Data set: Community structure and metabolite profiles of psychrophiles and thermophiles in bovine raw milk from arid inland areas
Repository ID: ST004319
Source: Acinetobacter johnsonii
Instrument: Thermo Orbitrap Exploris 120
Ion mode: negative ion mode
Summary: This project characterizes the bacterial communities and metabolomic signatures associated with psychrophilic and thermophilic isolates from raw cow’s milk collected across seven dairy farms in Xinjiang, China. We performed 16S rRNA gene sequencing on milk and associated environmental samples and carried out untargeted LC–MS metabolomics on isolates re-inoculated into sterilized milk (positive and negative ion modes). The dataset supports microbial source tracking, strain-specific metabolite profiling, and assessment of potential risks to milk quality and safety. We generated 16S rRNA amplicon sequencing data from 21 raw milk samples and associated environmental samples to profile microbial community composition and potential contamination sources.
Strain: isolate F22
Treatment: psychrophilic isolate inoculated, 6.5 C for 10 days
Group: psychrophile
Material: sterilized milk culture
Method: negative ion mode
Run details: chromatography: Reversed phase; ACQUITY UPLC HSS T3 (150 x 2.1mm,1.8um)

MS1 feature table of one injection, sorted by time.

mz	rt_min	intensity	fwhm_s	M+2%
706.353	6.61	6.6e4	6	-
515.355	6.61	6.4e4	6	-
165.041	6.61	6.2e4	2	-
399.276	6.61	4.5e4	3	-
967.091	6.61	4.4e4	2	-
327.291	6.61	6.9e4	4	-
389.077	6.61	6.8e4	2	-
471.349	6.61	4.9e4	2	-
612.117	6.61	4.9e4	3	-
467.233	6.62	1.4e5	7	-
516.220	6.62	5.4e4	5	-
529.464	6.62	5.0e4	4	-
449.222	6.62	5.0e4	5	-
950.179	6.63	7.6e4	5	-
483.329	6.63	6.9e4	5	-
680.336	6.63	5.1e4	3	-
651.089	6.63	4.9e4	2	-
383.072	6.63	6.2e4	10	-
278.221	6.63	6.1e4	3	-
209.067	6.63	5.8e4	6	-
775.050	6.64	7.4e4	2	-
477.130	6.64	6.0e4	4	-
777.169	6.64	5.7e4	4	-
539.076	6.64	5.5e4	4	-
468.235	6.64	5.4e4	2	-
837.138	6.64	4.3e4	2	-
509.171	6.64	6.2e4	16	-
552.311	6.64	6.1e4	5	-
907.189	6.64	5.6e4	1	-
296.232	6.64	5.3e4	3	-
537.348	6.64	4.6e4	2	-
728.175	6.65	9.1e4	5	-
681.333	6.65	8.2e4	5	-
625.350	6.65	7.3e4	5	-
693.136	6.65	7.0e4	13	-
451.313	6.65	5.9e4	3	-
773.055	6.65	8.4e4	4	-
614.146	6.66	1.3e5	22	-
346.276	6.66	8.9e4	1	-
416.339	6.66	8.3e4	2	-
857.175	6.66	7.5e4	5	-
611.163	6.66	6.9e4	4	-
657.122	6.66	6.4e4	6	-
837.067	6.67	9.9e4	1	-
658.192	6.67	8.0e4	5	-
234.151	6.67	7.9e4	2	-
381.338	6.67	7.2e4	18	-
638.289	6.67	6.9e4	10	-
839.062	6.67	4.8e4	2	-
589.124	6.67	1.6e5	36	-
195.906	6.67	8.6e4	8	-
327.255	6.67	8.4e4	10	-
283.229	6.67	5.5e4	2	-
649.091	6.68	1.6e5	53	-
520.179	6.68	1.2e5	15	-
493.340	6.68	1.0e5	9	-
889.183	6.68	9.4e4	4	-
901.081	6.68	8.8e4	4	-
615.145	6.68	8.1e4	27	-
489.254	6.68	6.0e4	6	-
491.378	6.68	5.6e4	3	-
577.185	6.68	5.3e4	3	-
239.068	6.68	8.3e4	13	-
769.115	6.68	6.5e4	9	-
597.156	6.68	5.9e4	5	-
921.188	6.69	1.6e5	7	-
469.334	6.69	8.7e4	1	-
921.691	6.69	8.5e4	5	-
563.223	6.69	7.1e4	8	-
601.525	6.69	6.7e4	4	-
648.094	6.69	1.5e5	41	-
161.914	6.69	1.2e5	89	-
417.229	6.69	9.1e4	2	-
341.270	6.70	7.0e4	6	-
182.989	6.70	5.5e4	3	-
773.459	6.70	8.7e4	3	-
156.978	6.70	6.1e4	4	-
965.090	6.71	1.2e5	2	-
985.703	6.71	1.0e5	3	-
768.556	6.71	9.2e4	2	-
674.398	6.71	8.7e4	6	-
875.675	6.71	7.8e4	3	-
848.594	6.71	7.2e4	3	-
598.507	6.72	1.6e5	20	-
150.009	6.72	1.1e5	2	-
657.194	6.72	1.1e5	11	-
509.172	6.72	9.1e4	2	-
641.201	6.72	8.8e4	6	-
820.566	6.72	8.4e4	7	-
539.076	6.72	6.7e4	3	-
211.047	6.72	1.4e5	2	-
795.555	6.72	1.1e5	5	-
772.457	6.72	9.9e4	5	-
151.007	6.72	8.4e4	1	-
718.534	6.72	7.8e4	3	-
367.260	6.72	6.9e4	5	-
653.422	6.73	1.2e5	1	-
443.350	6.73	1.1e5	7	-
367.359	6.73	8.1e4	3	-
877.510	6.73	7.8e4	2	-
717.160	6.73	7.3e4	15	-
730.578	6.73	1.5e5	22	-
562.417	6.73	1.3e5	2	-
726.548	6.73	1.2e5	3	-
773.409	6.73	1.0e5	3	-
778.393	6.73	7.4e4	9	-
683.508	6.73	7.8e4	4	-
531.119	6.73	7.4e4	22	-
823.584	6.74	1.7e5	17	-
508.283	6.74	1.7e5	2	-
604.428	6.74	1.5e5	1	-
716.598	6.74	9.2e4	5	-
815.438	6.74	9.0e4	4	-
508.351	6.74	1.4e5	7	-
874.668	6.74	1.0e5	10	-
795.597	6.74	9.3e4	3	-
623.259	6.74	9.1e4	10	-
889.682	6.75	1.5e5	13	-
821.568	6.75	1.4e5	5	-
752.377	6.75	1.4e5	5	-
585.331	6.75	1.0e5	3	-
746.509	6.75	9.9e4	2	-
372.159	6.75	9.5e4	2	-
694.638	6.75	9.2e4	3	-
953.195	6.75	1.7e5	7	-
256.237	6.75	1.5e5	5	-
408.219	6.75	1.1e5	11	-
675.395	6.76	1.6e5	7	-
467.233	6.76	1.3e5	4	-
588.330	6.76	1.2e5	9	-
582.382	6.76	1.2e5	3	-
313.276	6.76	1.0e5	3	-
323.022	6.76	1.0e5	2	-
813.340	6.76	9.9e4	2	-
405.090	6.76	9.6e4	2	-
848.651	6.76	1.3e5	11	-
469.333	6.76	1.3e5	2	-
632.172	6.76	1.2e5	12	-
116.072	6.76	1.1e5	77	-
812.342	6.76	1.0e5	3	-
377.233	6.76	1.0e5	4	-
487.402	6.76	8.8e4	1	-
985.201	6.77	1.6e5	8	-
112.986	6.77	1.2e5	8	-
529.465	6.77	7.4e4	2	-
172.958	6.77	1.6e5	9	-
767.544	6.77	1.6e5	12	-
855.662	6.77	1.3e5	10	-
579.145	6.77	1.3e5	10	-
365.234	6.77	9.3e4	1	-
218.853	6.77	8.1e4	3	-
749.591	6.78	1.2e5	2	-
868.646	6.78	1.6e5	18	-
807.593	6.78	1.6e5	12	-
688.568	6.78	1.3e5	6	-
809.521	6.78	1.2e5	9	-
712.990	6.78	9.8e4	3	-
882.625	6.78	9.3e4	3	-
591.465	6.79	1.4e5	8	-
533.317	6.79	1.3e5	6	-
707.283	6.79	1.2e5	6	-
783.594	6.79	1.1e5	2	-
748.588	6.79	1.7e5	20	-
756.595	6.79	1.2e5	5	-
353.307	6.79	1.1e5	3	-
712.490	6.80	1.6e5	4	-
726.505	6.80	1.5e5	6	-
685.484	6.80	9.7e4	1	-
884.605	6.80	9.4e4	2	-
256.237	6.81	1.2e5	4	-
533.120	6.81	1.0e5	2	-
349.242	6.81	9.7e4	1	-
633.440	6.81	1.6e5	6	-
621.274	6.81	1.1e5	7	-
731.477	6.82	1.6e5	9	-
827.163	6.82	1.0e5	3	-
648.094	6.82	1.0e5	2	-
689.257	6.82	1.5e5	5	-
716.599	6.82	1.5e5	5	-
588.512	6.82	1.2e5	4	-
856.608	6.83	1.5e5	12	-
589.125	6.83	1.2e5	2	-
886.664	6.83	1.2e5	3	-
544.282	6.83	1.1e5	4	-
773.409	6.83	1.1e5	6	-
768.556	6.83	1.0e5	3	-
409.406	6.83	1.0e5	2	-
983.217	6.83	9.8e4	3	-
104.528	6.83	8.8e4	3	-
887.565	6.83	1.6e5	9	-
277.167	6.83	1.6e5	2	-
141.924	6.83	1.5e5	11	-
597.316	6.83	1.4e5	6	-
747.568	6.83	1.4e5	13	-
739.476	6.83	1.3e5	2	-
746.509	6.83	1.3e5	6	-
419.052	6.83	1.2e5	5	-
955.187	6.83	1.2e5	2	-
870.565	6.83	1.2e5	3	-
284.268	6.83	1.1e5	12	-
